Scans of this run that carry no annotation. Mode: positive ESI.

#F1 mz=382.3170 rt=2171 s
95.1175 2
103.0572 100
122.9045 2
175.0350 44
179.0700 2
213.1632 1
216.0163 1
233.0987 1
271.0971 1
295.3169 2
296.2684 2
304.2614 3
318.9718 7
322.2160 6
323.1421 2
328.2321 2
333.9645 2
336.1711 4
337.2296 25
346.4101 5
347.3611 3
351.7928 2
364.3391 30
365.2540 7
373.9977 3

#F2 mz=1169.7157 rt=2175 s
277.2719 22
329.1000 18
537.4791 41
538.6782 16
611.1707 24
682.5352 20
703.8594 21
803.0397 23
843.6461 21
861.8032 27
869.6075 26
871.6996 23
885.8279 19
896.5426 22
897.9880 31
923.7400 16
927.5410 29
1045.4452 20
1051.9878 30
1084.7379 23
1091.6903 35
1095.8907 19
1109.5870 20
1111.9924 25
1124.6973 21
1135.6603 27
1151.7683 100
1153.4869 37

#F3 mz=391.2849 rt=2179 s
113.0604 31
148.9422 100
150.0000 1
166.9512 21
233.1295 1
251.0132 1
260.9694 24
279.0701 94
289.1779 2
328.2426 2
331.2410 1
345.3399 1
346.1918 2
347.2442 1
373.3663 5

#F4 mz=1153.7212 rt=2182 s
502.8026 25
521.6270 16
550.0067 14
651.2656 25
655.5706 15
682.5743 26
683.7361 37
703.5190 15
765.7390 25
845.7017 37
846.8132 100
907.7955 16
913.3610 21
937.4498 20
965.6292 16
967.1517 17
979.8672 18
992.3213 16
1019.9893 14
1043.7739 15
1069.4011 23
1070.4725 19
1091.6206 14
1093.4219 25
1095.4060 15
1117.3398 21
1135.3226 45
1136.1661 47

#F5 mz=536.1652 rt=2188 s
100.1127 1
147.0658 3
149.0450 57
167.0555 13
221.0846 12
223.0637 9
225.0432 4
239.0950 7
281.0514 81
283.0306 2
297.0833 1
299.0620 100
326.9654 4
341.0180 9
344.9765 26
355.0676 3
359.0288 18
415.0369 46
503.1085 2

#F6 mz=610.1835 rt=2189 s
149.0449 16
167.0553 4
184.0743 1
221.0843 27
225.0431 2
239.0950 13
266.9986 5
268.9789 1
281.0514 14
285.0099 33
299.0620 20
326.9659 2
339.0375 1
344.9770 5
355.0700 100
373.0785 1
400.9849 11
415.0374 10
418.9954 8
425.3244 1
489.0544 1

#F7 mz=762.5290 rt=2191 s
184.0139 12
184.9409 2
199.0235 2
283.0203 1
284.2976 1
293.1822 1
313.3047 3
365.3291 2
399.3273 1
481.2209 8
505.2158 3
506.2498 2
507.2806 3
576.4099 1
577.5429 100
578.4394 2
619.2065 1
621.5034 41
622.3956 1
638.5696 1
664.5199 2
703.1803 2
717.8129 3
719.4827 2
726.5815 1
727.2639 3
744.6132 14
745.7958 2

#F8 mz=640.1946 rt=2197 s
280.9988 100
283.2207 14
297.0292 71
298.9890 31
341.2347 8
355.0874 74
371.0092 82
373.0398 15
455.3889 22
503.0321 8
527.2392 9
534.4812 11
535.1450 24
559.4620 28
563.2900 9
576.5827 17
577.4566 22
579.4468 11
580.4177 11
581.5342 9
582.3618 23
583.2486 80
584.2407 32
594.5341 30
595.2010 65
621.6093 32
622.5237 43
623.4474 13

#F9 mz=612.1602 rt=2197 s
100.1120 6
149.0450 25
167.0554 5
221.0845 31
222.0849 9
223.0806 15
239.0953 14
240.0938 5
241.0920 8
281.0522 17
283.0480 10
283.2572 3
285.0099 27
286.0120 7
287.0071 25
299.0618 23
300.0622 5
301.0588 17
344.9797 5
346.9733 5
355.0703 71
356.0708 40
357.0681 100
400.9875 6
402.9829 14
415.0413 4
417.0356 11
420.9914 7

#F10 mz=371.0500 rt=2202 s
116.9683 15
118.9840 2
159.0152 3
161.0310 2
192.8977 2
195.0363 100
237.0835 1
252.9555 2
268.9504 8
285.0103 1
295.0026 2
310.9976 10
329.0082 12
353.0443 5
355.0708 1
371.0555 7

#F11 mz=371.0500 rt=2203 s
111.0607 1
128.9555 14
146.9473 9
161.0278 2
194.9596 20
203.0129 2
237.0858 3
241.0899 13
259.1035 31
268.2260 2
268.9096 3
287.1156 2
295.0434 11
310.9023 11
313.0773 4
314.1208 7
315.1071 2
325.2634 3
326.2821 3
328.9438 100
329.7520 3
352.9666 26
354.2040 2
355.0439 60
355.9019 1

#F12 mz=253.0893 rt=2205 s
59.0843 38
111.1077 3
123.0496 3
139.1804 3
143.1737 2
146.9635 2
151.0723 3
153.1700 2
168.9220 4
174.9937 3
177.0722 3
179.0805 2
181.1139 2
183.1439 3
189.0674 2
192.9919 21
194.9295 49
197.1681 11
207.1623 7
207.8633 2
209.2003 4
210.1664 2
210.9961 78
211.8951 3
217.2402 12
225.1879 5
235.1745 100
235.9968 8

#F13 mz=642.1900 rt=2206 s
281.0387 48
282.0689 18
283.0617 45
297.1583 38
298.1231 20
299.0830 55
301.0648 16
341.3816 17
355.1476 24
357.0792 44
371.1844 25
372.2210 10
373.1872 65
375.0238 10
504.7837 10
537.1777 28
561.4924 11
579.4611 44
581.4370 12
582.4421 14
596.4474 27
597.3372 100
606.4438 12
607.6000 10
609.5718 17
623.5994 36
624.4841 45
625.4828 34

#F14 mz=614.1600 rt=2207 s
281.0189 13
282.0844 10
283.0832 15
297.0896 13
298.0707 6
299.0265 23
300.0377 2
301.0948 6
313.2741 2
355.1570 7
356.1757 8
357.0448 23
358.0860 7
359.1733 11
371.1191 9
372.1629 8
373.1223 16
375.0964 5
415.3462 4
533.4478 3
551.4406 4
554.3546 2
556.4379 2
569.4444 3
578.6763 2
579.3660 3
595.7360 6
597.0358 100

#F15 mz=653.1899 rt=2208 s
175.0758 15
179.0508 16
184.1139 51
194.9417 13
341.2921 24
353.2603 15
365.2030 13
380.3413 15
391.0521 17
421.2595 20
447.2312 70
509.3911 12
512.6700 20
541.3504 15
545.4046 13
571.6255 16
590.5524 23
592.5207 23
593.3662 39
595.4552 22
597.2513 37
608.5281 26
617.3547 17
634.6317 18
635.4956 100
636.4681 45
637.1692 38
645.0365 16

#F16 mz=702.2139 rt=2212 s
223.0612 12
281.1205 9
297.0979 15
345.4189 9
354.9640 11
364.2550 31
371.2132 28
429.1356 10
445.2131 45
463.2093 12
476.4332 9
482.4454 11
517.4642 28
556.1641 9
572.4316 12
581.5186 8
596.4052 9
614.4068 17
626.5833 33
639.6069 9
642.7488 13
644.6001 63
657.6745 8
666.8693 46
668.6475 12
672.9113 13
684.3995 100
685.5098 34

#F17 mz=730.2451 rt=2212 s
104.0396 5
122.0486 6
151.1124 13
159.1082 5
184.0735 100
195.0035 11
277.2166 56
327.1524 6
355.0678 10
393.4771 6
405.3608 6
460.5053 6
552.3259 7
589.4828 69
721.3113 5
724.4518 6

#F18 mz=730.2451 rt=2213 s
184.0518 6
206.9747 4
223.0116 13
266.9911 2
281.0470 10
297.0753 9
314.9786 3
341.0092 6
355.0153 30
371.0592 43
429.1503 70
445.1466 82
463.0699 3
503.2214 2
519.1721 13
545.3056 4
589.5364 100
631.6150 3
632.5267 2
649.6230 3
651.1224 3
665.3943 3
667.0958 25
670.4648 9
687.2178 4
711.7026 4
712.5791 7
713.6976 3

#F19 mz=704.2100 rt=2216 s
183.9886 100
185.0821 14
195.1145 11
229.0190 12
371.3177 10
372.1549 15
431.0639 11
438.2788 11
447.2079 14
519.3599 19
606.4312 29
623.8497 11
627.6727 10
628.4482 12
630.2709 9
643.4982 11
644.5487 15
645.6390 11
646.5718 25
647.5107 13
648.3828 18
668.6755 23
669.4354 22
685.5474 26
686.5946 92
687.5717 9
689.0199 11
695.2975 18

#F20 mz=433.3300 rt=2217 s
98.9844 100
100.9874 1
105.8622 1
109.1363 1
147.1175 2
149.0234 20
185.8415 1
186.9957 2
189.1618 1
208.9532 21
209.0210 1
210.9502 27
212.9467 2
239.0003 4
244.9978 5
313.2737 4
320.9190 6
321.0294 3
322.9161 3
363.0201 2
377.0887 3

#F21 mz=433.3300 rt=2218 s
127.0531 40
141.0981 43
149.0302 9
167.0793 11
208.9354 4
211.0034 9
275.1066 42
289.0348 46
289.7172 4
293.2451 66
307.1365 54
318.8953 9
320.8845 100
321.9153 9
322.9347 73
324.0337 4
334.3865 3
335.2032 5
342.9421 3
345.0021 9
373.1882 3
375.3934 5
377.1440 32
388.3915 13
397.3663 5
415.2472 32
416.2516 12
424.9890 4

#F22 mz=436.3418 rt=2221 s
98.9845 38
100.1123 100
149.0235 21
167.0013 4
167.1857 3
210.7531 4
210.9487 6
246.2925 3
264.2680 5
324.2324 16
388.3943 4
394.4842 4

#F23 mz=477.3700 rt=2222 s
170.8287 70
170.8377 66
204.7885 79
231.2566 75
286.0088 82
286.7921 79
295.8672 89
377.8722 75
471.9811 100

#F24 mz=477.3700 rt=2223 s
123.0606 4
165.1177 3
179.1033 2
269.2172 2
321.2440 6
326.9222 3
335.3419 3
341.3175 3
347.2424 4
351.0498 2
365.2749 4
389.2723 4
395.1582 6
399.7132 3
403.2779 11
405.3543 3
414.4014 7
417.1851 11
419.2689 10
421.3564 5
431.3938 10
432.2980 100
441.1624 3
445.3764 5
449.5124 3
459.3429 39
460.3912 20
469.1458 2

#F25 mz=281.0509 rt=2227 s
97.0921 3
105.0400 6
109.0994 5
111.0876 4
121.0654 3
149.1060 4
151.1021 3
155.1064 3
165.0756 4
169.1282 5
175.1822 3
179.1265 9
182.0860 4
193.1274 5
195.1983 3
205.0190 3
207.1399 5
209.1342 4
221.1068 10
223.0852 14
235.1475 20
237.1079 6
239.0643 14
245.2251 23
251.0941 7
261.1901 3
262.1220 4
263.1633 100

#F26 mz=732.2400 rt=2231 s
184.0279 100
184.8209 2
297.1352 3
355.0872 8
356.1070 2
357.1559 4
371.1751 7
372.1819 3
373.0634 7
429.1299 7
430.1437 5
431.1963 13
445.0834 8
446.1783 8
447.2121 16
521.2778 5
547.5341 4
589.8301 3
590.5989 3
591.5968 6
634.6862 5
653.2799 3
668.3290 3
669.2185 12
672.3424 3
697.5562 2
714.6440 6
715.6719 7

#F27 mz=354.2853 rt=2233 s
103.0664 100
175.0428 77
192.0942 1
267.0308 7
294.3026 1
296.1793 1
309.2990 3
337.2504 33

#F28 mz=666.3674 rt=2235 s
100.1124 1
184.0736 3
213.1641 2
215.1425 3
223.0519 5
271.2065 7
279.1147 8
311.2932 1
335.1771 8
433.1536 6
453.1230 8
509.1852 43
565.2477 10
621.3108 100

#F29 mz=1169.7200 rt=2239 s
632.6715 33
787.5273 32
792.7159 34
809.4730 31
813.6028 32
859.2340 35
877.8685 36
959.2408 37
991.2852 32
1002.0914 43
1007.0706 29
1018.8550 36
1033.5386 42
1074.5002 39
1079.8751 42
1086.7126 73
1093.3563 39
1097.0574 45
1110.0471 31
1119.4714 52
1123.6516 30
1124.7388 42
1125.9689 36
1130.1226 33
1133.4250 30
1134.3865 32
1135.6830 100
1151.4192 47

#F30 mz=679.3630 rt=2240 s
184.1071 21
266.2513 10
311.3247 18
316.6864 13
365.2751 11
380.4520 12
450.8915 25
481.4153 12
493.4849 17
494.4670 16
507.3083 10
565.4453 14
605.4443 16
614.6642 13
615.4478 10
616.5682 16
618.9205 15
619.5538 21
620.6317 18
621.6205 50
623.5145 15
631.4542 10
634.3881 26
636.2648 15
644.5408 12
660.9561 33
661.7097 100
662.6116 65

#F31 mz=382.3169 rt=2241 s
103.0356 100
175.0592 49
181.0480 3
208.1219 2
222.0698 3
253.1474 2
254.2117 2
266.2697 3
296.1083 2
297.1386 2
304.2004 2
307.2826 2
308.2742 3
310.2415 2
319.3184 4
320.2413 2
322.2221 9
323.1701 5
324.3625 3
327.1172 3
335.2754 2
337.2293 22
338.1335 2
340.1853 3
347.3571 4
354.3816 2
364.2512 36
365.2771 20

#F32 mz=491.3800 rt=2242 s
169.1096 3
194.9856 4
221.2499 4
253.0619 4
270.2973 3
297.0710 5
341.1250 9
361.2245 4
371.2275 6
372.9976 5
401.6783 6
402.9243 28
404.0547 10
415.1742 6
417.2497 4
427.4760 6
428.3304 15
431.3683 21
432.3377 5
433.3394 18
445.3007 9
446.2324 24
447.8139 6
455.1310 5
456.2432 7
473.2935 100
473.9296 10
483.0423 6

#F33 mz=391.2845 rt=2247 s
113.0576 36
148.9220 100
166.9772 21
260.9985 25
279.1098 96
289.2123 1
346.2539 1
373.3196 7

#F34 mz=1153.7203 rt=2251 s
503.5822 18
521.3312 24
522.6366 34
571.5552 30
751.3970 30
756.1031 22
771.6292 27
845.5392 49
846.7629 100
861.7313 21
862.6255 20
883.4630 30
1002.1990 29
1009.9663 26
1013.5852 30
1032.3661 19
1037.6377 28
1047.7178 31
1055.9407 20
1065.7959 17
1068.4208 64
1069.4657 33
1095.1726 55
1123.1583 64
1124.3832 19
1135.7400 63
1136.6754 39
1139.4575 47

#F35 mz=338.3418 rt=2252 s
114.1319 2
122.9208 2
125.1344 1
135.1779 1
149.0529 2
164.1821 1
165.1730 2
170.1627 2
210.1018 2
216.9637 1
226.1369 2
239.1555 2
251.0271 2
265.2083 2
268.3082 3
278.0365 2
279.0275 2
280.1454 4
281.0825 2
293.2269 18
296.1838 1
303.3076 17
304.1434 2
310.2214 2
320.1742 17
321.2849 52
322.0877 2
338.3415 100

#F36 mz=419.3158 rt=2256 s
71.0809 7
85.1016 12
99.1180 2
113.0947 5
127.0282 45
141.1248 7
148.9641 20
261.0763 12
265.2523 2
275.0445 100
275.9883 1
279.1114 1
289.0732 11
293.1273 21
307.1885 3
356.2148 1
358.9363 2
374.1827 1
377.0302 1
401.1920 6
402.1603 1

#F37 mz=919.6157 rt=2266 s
385.4099 16
435.3759 13
447.4666 12
473.3949 14
477.2775 20
478.2436 29
508.3951 15
562.0032 19
585.4739 26
592.4116 17
595.7875 20
597.4215 19
633.1973 26
635.2312 60
692.8370 15
723.5613 18
757.8102 18
784.4890 15
820.9952 22
832.6085 85
845.7858 17
856.5038 51
857.7666 13
859.7961 34
860.7688 23
875.5599 32
877.4529 24
901.6628 100

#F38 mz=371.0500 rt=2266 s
116.9683 21
118.9839 2
134.9790 1
159.0150 3
161.0310 1
184.8561 2
192.8977 3
195.0361 100
252.9554 1
266.9993 2
268.9502 9
285.0100 12
310.9974 8
329.0079 7
353.0439 3
355.0703 9
371.0544 3

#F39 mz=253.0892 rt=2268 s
59.0828 52
109.1106 3
111.1409 2
123.1259 2
137.0927 5
141.0492 2
151.1454 3
152.9992 3
167.1339 3
169.0349 7
175.0893 2
177.1242 5
179.1454 2
181.0689 2
191.1881 4
192.9670 13
195.0512 92
195.9402 3
197.1358 10
207.1976 20
209.1249 2
210.9610 94
217.1534 20
225.1687 3
234.0140 2
235.1233 100
236.1811 3
236.9546 2

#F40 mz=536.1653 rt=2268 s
95.0857 1
100.1118 2
109.1015 1
121.1012 1
147.0658 4
149.0450 67
167.0555 16
221.0845 13
223.0635 8
225.0431 7
239.0949 7
281.0514 71
283.0306 2
285.0089 2
299.0621 100
326.9655 7
341.0179 7
344.9767 36
355.0696 2
359.0291 13
399.0070 1
415.0370 18
417.8593 1

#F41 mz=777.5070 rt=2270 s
129.0543 4
155.0102 9
161.9841 2
182.2239 2
184.0733 53
185.0769 4
199.1483 3
227.1797 4
237.1618 3
267.2096 3
269.2261 8
283.2399 5
291.8931 2
293.2257 20
311.2374 33
313.2739 100
322.2634 2
335.7446 2
359.8045 2
367.2646 4
385.2743 26
405.9606 2
448.8513 2
494.5199 2
538.6107 2
609.9531 2
754.7353 2
777.5071 11

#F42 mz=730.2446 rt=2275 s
184.0406 20
207.0197 11
223.0896 17
281.0436 9
297.1208 19
341.0233 8
355.0638 34
371.1334 81
371.9134 9
429.1581 100
429.9036 7
445.1313 96
463.1606 7
475.3925 4
519.3367 14
545.6388 8
589.5582 39
631.6583 12
632.5009 8
653.2212 8
666.5376 10
667.2592 51
670.5624 5
671.7021 7
694.6327 8
711.9751 7
712.6573 35
713.5746 5

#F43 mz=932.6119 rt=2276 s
324.1844 12
419.2617 13
450.3199 31
510.2953 14
514.3488 15
561.1464 10
569.3809 15
588.9873 11
604.3528 17
627.9572 22
650.3916 22
672.6258 39
688.6040 13
729.5701 15
769.9331 19
770.6627 39
789.7294 30
792.6881 12
813.5973 17
837.4572 10
844.7771 12
845.4023 10
858.7024 27
870.4388 28
872.5699 38
875.0376 10
896.4763 13
914.7419 100

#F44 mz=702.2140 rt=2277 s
151.1394 15
183.8848 51
223.1337 14
297.1292 30
329.1985 12
364.2827 29
371.1206 32
398.4191 13
445.3226 43
503.3181 15
517.4815 28
518.7407 17
561.5709 13
566.2774 12
578.9028 17
587.4167 15
602.6141 12
603.6468 14
614.6590 16
621.5098 12
642.5525 13
644.3507 38
657.5118 27
667.2333 32
683.8636 65
684.6085 100
685.4760 91
693.8120 26

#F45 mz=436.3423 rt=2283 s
90.9305 5
97.0645 6
98.9844 42
100.1123 100
106.9722 4
130.8582 3
149.0238 23
210.9518 5
251.0460 6
293.8009 4
324.2309 8
329.1653 4

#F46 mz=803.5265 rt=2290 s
92.9495 4
95.0856 8
129.1291 4
155.0090 5
184.0733 100
185.0765 13
201.1616 5
239.2037 4
242.2224 4
293.2246 8
305.2561 4
311.2367 16
339.2895 98
381.0492 4
385.2745 23
392.7454 5
449.8487 4
454.1612 4
461.9234 4
465.2330 6
528.0895 5
578.2238 4
585.3348 4
735.9416 4
761.0479 4
803.5352 12

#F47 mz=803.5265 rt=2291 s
184.0477 6
293.2019 8
311.2217 5
337.2881 5
339.3167 100
385.2963 42
465.2945 6
545.3213 4
586.7698 4
604.6895 4
618.6212 21
631.5475 7
644.5771 6
649.5645 4
662.7736 8
673.5192 4
680.5909 4
705.6722 4
716.5796 5
729.5903 6
743.5526 5
744.7255 4
745.6986 4
747.5922 7
756.6372 4
767.9384 6
785.5815 72
786.5323 10

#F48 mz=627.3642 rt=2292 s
181.0947 2
194.9934 19
269.1568 6
301.1627 2
341.2718 100
372.1251 2
396.2093 2
442.2698 4
445.2144 2
446.1564 2
449.5336 3
451.1459 2
484.3502 2
497.3583 3
528.5379 2
533.5225 2
564.5919 6
567.4568 2
569.4219 4
573.4691 2
582.5258 2
585.1234 4
586.1097 2
595.3512 2
609.3936 25
610.2888 7
611.1873 4
619.1204 2

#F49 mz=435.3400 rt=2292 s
95.0859 3
98.9844 100
109.1019 6
123.1172 4
137.0944 3
149.0235 14
150.0269 9
151.0275 5
208.9531 8
210.9499 17
212.9477 7
264.0824 2
286.9041 2
362.7906 2
399.8546 3

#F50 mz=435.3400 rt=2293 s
127.0153 43
128.0408 41
129.0740 10
141.0308 45
142.1063 36
143.1272 11
151.0697 11
210.9309 9
275.1594 30
276.1128 30
277.1171 57
288.9456 17
290.1582 47
291.1004 40
294.1672 15
295.1553 24
308.1461 27
309.1387 35
320.9047 27
322.8967 100
324.9196 25
372.2710 12
377.2287 17
379.2219 11
389.3922 9
390.3383 8
417.2734 80
418.2963 13

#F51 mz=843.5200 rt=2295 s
339.3856 2
407.2683 5
459.2780 34
460.1672 1
487.2404 3
505.2585 100
506.0605 3
507.2069 3
657.8429 1
658.6259 6
825.5890 17

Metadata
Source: Mus musculus
Mass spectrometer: LTQ Orbitrap Velos
This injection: time: 4 days; material: lung; method: lipidomics LC-MS/MS positive mode, LTQ Orbitrap Velos
Title: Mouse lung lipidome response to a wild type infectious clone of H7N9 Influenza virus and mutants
